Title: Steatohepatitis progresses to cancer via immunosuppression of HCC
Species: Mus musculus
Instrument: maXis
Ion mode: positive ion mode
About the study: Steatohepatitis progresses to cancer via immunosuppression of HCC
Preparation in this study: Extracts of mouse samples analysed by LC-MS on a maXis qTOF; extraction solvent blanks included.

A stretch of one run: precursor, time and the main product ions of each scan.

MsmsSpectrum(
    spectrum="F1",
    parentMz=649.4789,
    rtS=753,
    mz=[81.0733, 101.0690, 115.9615, 122.0651, 122.1106, 156.9816, 163.1516, 164.9205, 174.0653, 179.1041, 187.0356, 213.9054, 231.9428, 238.9391, 264.2645, 281.8640, 306.2489, 318.2128, 344.2353, 356.2661, 365.2309, 370.2467, 423.2482, 484.4143, 544.4337, 565.2706, 611.4935, 631.6030, 633.4896, 646.5140, 646.6152, 647.1479, 647.4131, 647.4618, 647.5184, 649.4763],
    intensity=[6, 7, 4, 5, 4, 4, 5, 7, 5, 4, 4, 4, 4, 7, 4, 8, 5, 5, 6, 12, 4, 6, 7, 5, 5, 5, 6, 4, 6, 35, 4, 6, 13, 17, 55, 100]
)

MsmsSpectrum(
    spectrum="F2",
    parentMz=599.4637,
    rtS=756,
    mz=[117.0900, 121.1001, 137.1364, 139.0747, 149.1348, 165.1267, 166.1554, 175.1013, 197.1323, 226.0340, 259.2065, 277.2248, 278.2509, 305.2470, 307.2750, 324.2058, 348.2625, 371.3267, 389.3488, 425.3315, 443.3572, 469.3714, 477.3705, 489.3116, 489.3870, 489.4196, 539.7316, 581.4321, 583.4662, 584.4765, 585.4786, 587.5012, 596.3428, 596.4265, 597.4454, 599.4607],
    intensity=[4, 5, 4, 4, 5, 7, 3, 4, 5, 4, 4, 4, 4, 6, 4, 7, 5, 4, 4, 4, 5, 4, 4, 4, 19, 9, 4, 5, 7, 6, 4, 5, 4, 7, 51, 100]
)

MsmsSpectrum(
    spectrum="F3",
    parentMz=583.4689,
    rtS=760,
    mz=[133.1015, 139.0853, 146.9872, 151.1493, 156.0828, 166.9168, 177.1304, 185.1543, 193.0896, 199.1097, 235.1278, 237.1795, 245.2319, 254.1947, 273.1804, 302.2313, 307.2501, 319.2202, 325.2593, 361.3095, 407.8655, 425.4479, 443.3585, 471.3537, 525.3452, 545.4899, 550.5007, 562.5005, 562.5404, 566.5466, 568.5291, 580.4454, 581.3659, 581.4178, 581.4540, 583.4688],
    intensity=[4, 3, 3, 4, 3, 4, 3, 4, 3, 3, 4, 3, 3, 3, 3, 5, 3, 4, 5, 6, 5, 4, 3, 3, 4, 7, 4, 3, 3, 4, 4, 6, 9, 26, 46, 100]
)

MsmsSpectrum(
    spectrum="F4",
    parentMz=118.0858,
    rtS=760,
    mz=[94.9429, 118.0862],
    intensity=[8, 100]
)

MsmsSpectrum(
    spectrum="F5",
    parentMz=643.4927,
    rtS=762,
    mz=[115.9674, 137.1344, 154.1291, 190.0072, 195.8064, 205.0144, 236.9445, 260.2147, 303.1008, 333.1982, 342.1914, 347.2657, 359.0483, 361.2360, 362.2455, 363.2367, 445.4046, 496.8344, 502.3212, 543.4038, 551.2507, 554.3664, 555.3279, 593.1603, 605.4538, 607.4951, 625.5099, 626.4760, 627.4995, 640.4556, 640.5389, 640.8550, 641.4206, 641.4749, 641.5247, 643.4940],
    intensity=[5, 4, 6, 5, 4, 4, 4, 4, 4, 8, 6, 4, 5, 5, 6, 6, 5, 5, 4, 4, 5, 5, 4, 4, 10, 4, 9, 6, 6, 7, 13, 5, 5, 30, 32, 100]
)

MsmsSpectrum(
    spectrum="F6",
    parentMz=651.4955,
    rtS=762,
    mz=[101.0709, 158.9848, 161.0941, 189.1193, 193.9110, 206.0473, 226.8714, 235.1582, 235.9431, 242.2035, 244.8745, 256.9660, 261.2114, 264.8531, 309.2894, 318.2237, 327.2393, 344.2429, 346.2451, 366.2711, 370.2567, 374.2819, 424.3199, 443.2659, 521.4137, 562.4651, 589.5526, 611.5255, 630.5309, 633.4830, 634.5421, 637.5545, 648.4581, 648.5256, 649.4818, 651.4972],
    intensity=[5, 3, 3, 4, 3, 4, 3, 4, 3, 3, 4, 5, 3, 8, 4, 6, 3, 3, 7, 3, 5, 4, 3, 3, 5, 4, 3, 5, 3, 5, 3, 4, 5, 10, 63, 100]
)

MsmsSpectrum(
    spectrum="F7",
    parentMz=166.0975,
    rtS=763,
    mz=[83.0578, 84.0443, 121.0742, 124.0877, 148.0911, 166.0991],
    intensity=[9, 10, 11, 28, 12, 100]
)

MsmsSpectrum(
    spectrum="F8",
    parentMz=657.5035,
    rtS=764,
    mz=[81.0687, 119.0871, 149.0994, 185.0420, 195.1238, 201.1624, 209.1159, 223.0817, 228.8678, 236.0978, 249.1892, 249.2625, 259.2454, 265.2523, 268.2984, 274.1766, 279.2371, 300.2782, 335.1386, 344.2421, 348.2293, 349.2987, 358.2816, 458.3126, 473.2565, 485.4026, 486.3967, 511.4847, 512.3928, 517.3896, 569.4839, 641.5067, 654.5084, 655.4038, 655.5063, 657.5098],
    intensity=[2, 3, 2, 2, 2, 2, 2, 2, 2, 2, 2, 2, 4, 2, 3, 2, 2, 2, 2, 2, 2, 2, 2, 2, 2, 2, 2, 3, 2, 3, 3, 2, 20, 3, 17, 100]
)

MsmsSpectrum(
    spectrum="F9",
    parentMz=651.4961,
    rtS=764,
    mz=[111.0937, 123.1160, 195.0973, 216.8741, 219.1322, 238.9492, 240.9419, 242.8624, 245.2209, 256.9492, 259.1628, 264.8447, 285.2515, 290.1901, 291.2625, 299.2621, 309.2816, 317.2068, 318.2176, 322.2833, 343.1235, 344.2312, 346.2463, 358.2774, 369.3525, 372.2631, 520.8139, 583.4961, 603.4851, 633.4752, 648.4641, 648.5120, 648.5674, 649.4816, 649.5589, 651.4982],
    intensity=[3, 3, 4, 3, 3, 7, 3, 5, 3, 5, 3, 6, 3, 3, 3, 3, 3, 4, 4, 3, 3, 5, 6, 3, 3, 7, 3, 3, 3, 5, 8, 14, 7, 55, 11, 100]
)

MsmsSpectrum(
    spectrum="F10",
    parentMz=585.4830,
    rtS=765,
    mz=[95.0847, 100.0743, 117.0911, 135.1146, 139.0870, 153.1276, 163.1463, 173.1335, 185.1357, 195.1000, 251.1893, 276.1736, 291.2293, 307.2669, 312.3239, 319.2776, 326.2643, 347.2972, 359.2932, 387.2877, 389.2840, 443.3407, 444.3465, 466.4633, 504.3703, 521.4374, 523.4550, 564.5225, 569.4979, 571.5106, 582.4202, 582.4597, 582.5376, 582.8589, 583.4669, 585.4819],
    intensity=[2, 1, 3, 2, 2, 2, 1, 2, 2, 2, 2, 2, 2, 2, 2, 1, 2, 2, 2, 1, 2, 2, 2, 2, 2, 2, 2, 2, 2, 1, 5, 7, 8, 2, 50, 100]
)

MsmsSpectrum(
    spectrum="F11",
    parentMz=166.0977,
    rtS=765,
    mz=[95.0622, 124.0857, 125.0898, 137.1304, 140.0806, 148.0855, 166.0988],
    intensity=[7, 47, 12, 8, 8, 4, 100]
)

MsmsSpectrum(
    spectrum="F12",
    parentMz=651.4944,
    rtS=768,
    mz=[95.0842, 159.1184, 161.1334, 164.9176, 169.0161, 169.1027, 176.1575, 178.9772, 194.1247, 206.0872, 215.9279, 238.9404, 260.2039, 262.1892, 275.1593, 293.2571, 316.1980, 317.2402, 328.2461, 341.1643, 344.2304, 344.3177, 346.2466, 356.2607, 374.2788, 619.5814, 633.5053, 635.5029, 646.9348, 647.4996, 648.3849, 648.4589, 648.5605, 649.4800, 649.7734, 651.4980],
    intensity=[7, 4, 2, 2, 2, 2, 3, 2, 2, 3, 2, 3, 3, 2, 4, 4, 4, 2, 2, 2, 4, 3, 2, 2, 3, 3, 4, 5, 3, 3, 2, 6, 7, 32, 2, 100]
)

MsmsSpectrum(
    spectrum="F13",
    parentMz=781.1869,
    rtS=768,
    mz=[114.0764, 148.0051, 177.0926, 178.1355, 180.1179, 184.0717, 185.1321, 186.0123, 186.2288, 300.0631, 332.1619, 355.0699, 356.0676, 371.0977, 374.0964, 412.3523, 429.2799, 439.3367, 445.1200, 559.3093, 603.4417, 620.1680, 677.4413, 743.1921, 777.2089, 777.5054, 777.5391, 778.0792, 778.5213, 778.5578, 779.5283, 779.5876, 781.1876],
    intensity=[3, 4, 2, 3, 2, 10, 3, 2, 2, 3, 3, 5, 3, 3, 4, 4, 2, 3, 2, 3, 2, 2, 2, 3, 3, 3, 3, 3, 2, 3, 3, 3, 100]
)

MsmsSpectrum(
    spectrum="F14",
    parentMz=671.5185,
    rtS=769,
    mz=[101.0680, 102.0973, 106.0704, 110.0991, 158.9820, 163.1152, 186.1625, 204.1891, 205.1152, 223.0683, 241.1194, 263.1638, 266.0242, 308.1878, 331.2702, 341.1958, 347.2483, 353.1828, 354.3448, 355.2487, 362.2414, 364.1313, 364.2560, 371.7677, 409.2674, 496.3884, 501.3446, 562.5029, 615.3666, 620.0364, 659.7838, 668.4946, 669.3323, 669.5060, 669.8789, 671.5221],
    intensity=[3, 4, 3, 3, 2, 2, 3, 3, 2, 2, 2, 3, 3, 3, 3, 3, 5, 3, 2, 4, 3, 2, 5, 3, 2, 3, 2, 3, 2, 2, 3, 16, 3, 38, 2, 100]
)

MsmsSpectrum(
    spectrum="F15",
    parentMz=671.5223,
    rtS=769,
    mz=[87.0462, 101.0716, 124.0871, 147.0682, 157.1190, 173.1297, 181.1175, 220.1418, 224.1732, 263.1588, 264.3195, 267.0886, 320.2327, 329.2471, 345.2714, 347.2575, 363.2397, 364.2440, 377.2766, 385.2681, 421.1640, 447.2891, 516.2184, 544.4128, 554.3743, 610.4922, 655.4813, 655.5398, 668.4828, 668.5316, 668.5703, 668.6663, 669.5087, 669.5678, 669.9696, 671.5182],
    intensity=[2, 2, 2, 2, 2, 2, 2, 2, 2, 3, 3, 2, 3, 3, 3, 7, 2, 4, 2, 2, 3, 2, 2, 2, 2, 3, 3, 3, 11, 4, 2, 2, 36, 3, 3, 100]
)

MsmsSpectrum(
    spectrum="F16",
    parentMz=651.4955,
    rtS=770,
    mz=[101.0725, 121.1008, 123.0391, 138.1375, 145.0514, 151.1095, 188.0723, 191.1831, 194.1254, 208.0463, 242.8617, 244.1702, 275.1552, 289.1761, 317.2183, 324.2043, 346.2551, 369.2984, 372.2602, 418.3733, 433.2751, 442.7411, 543.4732, 544.4929, 567.2573, 581.4320, 586.4985, 587.4902, 589.5173, 607.4753, 635.5089, 648.1951, 648.4608, 648.5250, 649.4775, 651.4951],
    intensity=[4, 5, 3, 3, 3, 3, 3, 4, 5, 3, 3, 3, 3, 3, 3, 3, 8, 4, 4, 4, 4, 3, 3, 4, 3, 3, 4, 3, 4, 4, 8, 5, 9, 6, 36, 100]
)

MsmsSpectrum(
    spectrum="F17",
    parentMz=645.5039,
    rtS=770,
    mz=[81.0715, 95.0857, 101.0733, 122.1001, 145.0602, 165.1235, 173.1323, 210.0000, 237.2223, 254.9542, 266.2529, 267.2565, 268.2503, 279.2379, 280.2657, 294.2408, 296.2428, 302.2126, 312.2480, 324.0135, 331.2605, 333.2032, 335.2259, 339.1373, 381.2809, 537.4634, 554.3640, 575.0854, 601.4360, 606.4624, 624.5134, 628.4880, 642.5021, 643.4007, 643.4907, 645.5049],
    intensity=[4, 3, 3, 3, 3, 4, 4, 3, 4, 3, 3, 5, 3, 4, 3, 5, 3, 3, 3, 3, 4, 3, 5, 3, 4, 4, 3, 3, 3, 6, 5, 3, 10, 6, 74, 100]
)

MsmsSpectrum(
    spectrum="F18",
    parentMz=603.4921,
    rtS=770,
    mz=[109.0981, 123.0513, 123.1156, 131.0849, 135.1177, 186.1226, 215.1787, 243.1681, 245.2260, 277.2215, 279.2366, 280.2341, 281.2434, 307.2654, 328.2399, 333.2821, 361.1407, 371.3453, 390.3335, 403.3574, 417.3590, 418.3690, 431.3839, 439.3598, 494.3889, 502.4383, 503.4044, 546.9371, 585.4859, 586.4910, 587.5001, 588.5073, 589.5198, 600.4657, 601.4794, 603.4934],
    intensity=[5, 4, 5, 6, 5, 4, 7, 4, 5, 6, 5, 4, 6, 10, 8, 5, 5, 4, 7, 5, 5, 4, 8, 5, 4, 4, 6, 4, 31, 10, 15, 6, 8, 30, 87, 100]
)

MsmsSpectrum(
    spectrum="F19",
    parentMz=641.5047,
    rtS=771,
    mz=[99.0815, 106.0489, 145.0590, 163.0733, 222.8727, 237.2165, 238.2254, 240.1681, 266.2484, 294.2416, 295.2488, 308.2594, 309.2824, 312.2467, 330.2664, 335.2130, 381.2660, 382.2759, 399.2855, 409.1138, 429.3671, 528.3925, 528.4803, 536.4637, 605.4537, 605.4985, 623.5009, 624.4921, 624.5430, 626.5074, 627.4944, 637.6165, 638.1706, 638.4979, 639.5253, 641.5031],
    intensity=[6, 7, 16, 8, 6, 44, 11, 7, 31, 75, 16, 12, 7, 17, 11, 13, 7, 8, 30, 7, 7, 7, 7, 16, 14, 8, 26, 13, 9, 10, 7, 10, 7, 16, 47, 100]
)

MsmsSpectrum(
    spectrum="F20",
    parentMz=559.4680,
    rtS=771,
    mz=[107.0686, 119.0765, 123.1207, 126.0171, 131.0915, 153.1285, 157.1066, 161.0994, 173.1272, 177.1653, 187.1517, 195.0969, 202.1689, 227.9658, 235.1305, 263.2376, 264.2680, 301.2170, 314.2670, 362.3517, 380.1785, 433.3557, 459.3716, 511.4179, 515.2828, 522.4221, 525.4698, 527.4910, 533.6110, 541.4471, 545.4658, 556.4386, 557.3256, 557.4588, 557.7456, 559.4680],
    intensity=[2, 2, 2, 2, 2, 2, 2, 2, 3, 5, 2, 2, 2, 2, 13, 4, 5, 2, 3, 2, 2, 2, 2, 2, 2, 2, 4, 2, 2, 3, 2, 5, 2, 18, 2, 100]
)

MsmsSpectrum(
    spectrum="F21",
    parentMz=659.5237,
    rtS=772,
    mz=[101.0710, 106.0638, 119.0835, 144.0668, 175.1148, 183.0367, 189.0030, 195.0663, 231.0673, 253.0762, 273.2266, 276.2362, 297.0900, 339.1571, 345.1783, 380.3309, 421.2725, 447.3760, 499.4217, 501.4099, 511.8315, 535.8185, 559.4361, 560.4269, 573.4750, 574.3255, 576.4572, 612.3804, 618.4055, 641.5344, 656.4435, 656.4984, 656.5428, 657.3782, 657.5115, 659.5174],
    intensity=[7, 5, 3, 3, 3, 3, 3, 2, 3, 3, 3, 3, 2, 3, 3, 4, 6, 4, 3, 4, 3, 3, 3, 3, 2, 4, 4, 3, 2, 4, 4, 7, 12, 2, 100, 100]
)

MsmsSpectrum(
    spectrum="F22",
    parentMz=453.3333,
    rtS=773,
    mz=[109.0962, 125.0678, 145.0988, 186.1926, 187.0126, 187.0367, 188.0398, 205.0461, 206.0238, 283.2212, 321.2744, 387.4065, 424.3766, 436.0444, 450.3658, 450.7324, 451.4383, 453.3340],
    intensity=[1, 1, 1, 1, 2, 45, 6, 4, 1, 2, 1, 1, 1, 2, 2, 1, 1, 100]
)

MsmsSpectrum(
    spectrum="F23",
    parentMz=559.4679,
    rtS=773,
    mz=[82.0727, 105.0707, 106.0623, 111.0815, 121.0633, 121.1025, 123.0828, 131.0893, 153.0920, 187.0084, 219.1855, 221.1063, 235.1305, 263.2334, 265.2766, 283.2889, 313.2722, 409.3564, 424.1745, 432.2840, 449.3749, 459.3826, 495.4553, 497.4170, 515.4160, 524.4410, 527.4825, 530.4924, 541.4437, 542.4873, 543.4736, 545.5024, 549.9308, 556.4276, 557.4495, 559.4672],
    intensity=[2, 1, 1, 2, 2, 3, 2, 2, 2, 3, 2, 3, 1, 2, 1, 1, 1, 3, 1, 1, 2, 2, 2, 2, 2, 3, 2, 1, 2, 2, 3, 2, 2, 3, 9, 100]
)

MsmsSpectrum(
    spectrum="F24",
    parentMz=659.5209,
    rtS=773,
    mz=[87.0424, 101.0714, 119.0837, 173.1167, 187.1465, 195.0991, 201.1592, 204.7601, 211.1494, 235.2075, 243.1574, 244.1535, 307.2627, 328.1752, 337.2838, 346.2746, 355.2724, 357.2599, 447.3788, 448.3899, 457.3554, 487.4144, 576.4570, 582.4810, 612.4142, 617.4877, 628.4501, 641.5143, 655.1204, 656.3612, 656.4869, 656.5238, 656.6053, 657.5026, 657.7203, 659.5212],
    intensity=[3, 10, 4, 3, 2, 2, 2, 4, 3, 2, 4, 3, 3, 3, 3, 2, 3, 3, 2, 5, 5, 6, 7, 3, 4, 3, 2, 3, 2, 2, 8, 9, 2, 71, 2, 100]
)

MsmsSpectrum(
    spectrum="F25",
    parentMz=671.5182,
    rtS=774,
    mz=[117.9640, 124.0856, 147.1221, 153.1720, 165.0879, 180.1170, 191.1627, 205.1242, 207.1362, 259.2061, 263.1620, 263.9132, 277.1747, 279.2286, 291.1619, 317.2115, 324.9962, 342.2962, 347.2629, 348.2570, 362.2375, 364.2610, 365.2597, 370.2447, 427.2973, 551.4141, 596.2089, 602.6877, 603.4148, 668.4782, 668.5236, 669.3331, 669.4166, 669.5028, 669.5901, 671.5190],
    intensity=[2, 2, 2, 2, 2, 3, 2, 2, 3, 2, 4, 3, 2, 2, 2, 4, 2, 2, 2, 2, 3, 3, 2, 2, 2, 2, 2, 2, 2, 4, 4, 3, 5, 24, 2, 100]
)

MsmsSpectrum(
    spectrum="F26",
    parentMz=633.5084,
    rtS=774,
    mz=[109.0998, 115.0357, 117.0910, 125.1300, 135.1112, 151.1065, 175.1487, 235.1307, 278.9301, 351.3007, 415.4267, 419.2360, 421.3772, 422.3708, 424.7244, 461.4008, 493.3864, 494.3599, 503.3443, 522.6740, 525.4595, 527.4813, 543.4755, 545.4909, 554.8780, 583.4230, 603.4019, 612.5009, 613.4258, 615.4843, 615.5364, 619.5445, 629.5161, 630.5113, 631.5092, 633.5058],
    intensity=[3, 2, 3, 3, 2, 3, 4, 8, 2, 2, 2, 2, 8, 4, 3, 3, 3, 3, 2, 6, 3, 5, 6, 3, 2, 3, 3, 15, 4, 4, 2, 2, 4, 88, 29, 100]
)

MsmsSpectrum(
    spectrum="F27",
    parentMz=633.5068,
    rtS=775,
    mz=[123.1165, 177.1624, 217.1450, 234.1294, 235.1312, 241.1995, 247.8298, 264.1743, 279.2345, 348.2971, 397.2707, 409.2694, 411.2664, 417.3822, 421.3632, 438.2891, 443.3650, 521.3865, 524.4448, 525.4552, 525.4869, 527.4838, 528.4927, 543.4739, 544.4861, 545.4762, 551.3406, 562.8707, 612.4997, 613.5179, 621.4217, 629.5086, 630.5131, 631.4236, 631.5121, 633.5058],
    intensity=[3, 3, 3, 3, 3, 3, 4, 4, 4, 3, 3, 3, 3, 3, 3, 5, 3, 3, 3, 3, 3, 5, 3, 3, 3, 3, 3, 3, 5, 3, 6, 6, 68, 10, 32, 100]
)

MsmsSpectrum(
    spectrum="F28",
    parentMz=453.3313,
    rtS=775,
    mz=[187.0363, 205.0478, 226.2114, 228.0669, 235.2310, 280.2100, 405.3398, 409.1328, 413.2645, 430.8545, 435.4286, 451.1102, 451.2347, 451.3696, 451.4110, 451.5016, 453.3313],
    intensity=[75, 6, 4, 8, 5, 6, 5, 3, 7, 7, 5, 7, 5, 6, 3, 6, 100]
)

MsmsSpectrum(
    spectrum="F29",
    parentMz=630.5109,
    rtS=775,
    mz=[110.0369, 301.2154, 312.1670, 422.8748, 524.2101, 609.4891, 610.4821, 611.5010, 612.5120, 613.5135, 626.4338, 627.3854, 627.4932, 628.3400, 628.3762, 628.4984, 630.5099],
    intensity=[1, 1, 1, 1, 1, 4, 2, 8, 3, 3, 1, 3, 100, 1, 1, 47, 25]
)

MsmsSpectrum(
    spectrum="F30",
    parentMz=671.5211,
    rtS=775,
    mz=[86.0968, 123.1153, 133.0777, 137.0870, 137.1277, 157.1234, 163.1095, 175.1487, 204.1108, 207.1375, 211.0336, 234.1463, 234.8378, 239.1737, 263.1541, 279.1477, 285.1063, 290.1826, 307.7151, 325.1316, 336.7106, 346.2473, 364.2523, 365.2801, 387.2463, 563.3727, 624.4819, 641.9492, 658.8453, 667.3588, 668.4072, 668.4860, 668.5622, 669.4186, 669.5091, 671.5197],
    intensity=[2, 2, 2, 2, 2, 2, 2, 2, 2, 4, 2, 2, 2, 2, 3, 2, 3, 2, 3, 2, 2, 2, 4, 2, 2, 2, 2, 2, 2, 2, 2, 7, 2, 3, 35, 100]
)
